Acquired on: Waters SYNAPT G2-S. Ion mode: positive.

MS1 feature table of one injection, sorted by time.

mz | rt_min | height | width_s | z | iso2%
242.985 | 19.05 | 1.4e3 | 40 | - | -
230.247 | 19.05 | 6.5e2 | 11 | - | -
384.997 | 19.05 | 4.7e2 | 22 | - | -
101.020 | 19.05 | 4.6e2 | 22 | - | -
335.342 | 19.05 | 4.5e2 | 8 | - | -
267.039 | 19.06 | 5.8e2 | 9 | - | -
287.040 | 19.08 | 1.1e3 | 35 | - | -
241.988 | 19.11 | 1.7e3 | 95 | - | -
570.597 | 19.11 | 5.1e2 | 21 | - | -
368.017 | 19.16 | 5.3e2 | 11 | - | -
184.000 | 19.20 | 4.5e2 | 8 | - | -
762.212 | 19.23 | 8.6e2 | 6 | 1 | -
802.243 | 19.23 | 5.8e2 | 51 | - | -
836.237 | 19.26 | 7.3e2 | 26 | - | -
420.965 | 19.26 | 5.3e2 | 48 | - | -
198.976 | 19.26 | 4.9e2 | 34 | - | -
160.045 | 19.28 | 5.4e2 | 52 | - | -
383.999 | 19.28 | 4.4e2 | 22 | - | -
244.023 | 19.30 | 3.9e2 | 11 | - | -
323.989 | 19.32 | 3.8e2 | 55 | - | -
228.009 | 19.35 | 7.4e2 | 31 | - | -
100.024 | 19.41 | 5.2e2 | 50 | - | -
369.019 | 19.43 | 5.0e2 | 37 | - | -
301.019 | 19.45 | 4.3e2 | 28 | - | -
268.034 | 19.46 | 4.9e2 | 36 | - | -
706.137 | 19.48 | 5.0e2 | 16 | - | -
423.197 | 19.55 | 4.2e2 | 14 | - | -
229.005 | 19.55 | 3.9e2 | 40 | - | -
415.036 | 19.57 | 5.3e2 | 21 | - | -
402.409 | 19.57 | 4.8e2 | 21 | - | -
228.010 | 19.60 | 7.5e2 | 17 | - | -
244.020 | 19.60 | 5.3e2 | 9 | - | -
169.133 | 19.66 | 4.0e2 | 13 | - | -
570.596 | 19.68 | 4.8e2 | 21 | - | -
165.052 | 19.70 | 4.4e2 | 10 | - | -
226.180 | 19.72 | 3.8e2 | 16 | - | -
158.012 | 19.73 | 8.2e2 | 110 | - | -
516.541 | 19.77 | 5.5e2 | 23 | - | -
143.042 | 19.77 | 4.7e2 | 12 | - | -
266.997 | 19.80 | 3.9e2 | 8 | - | -
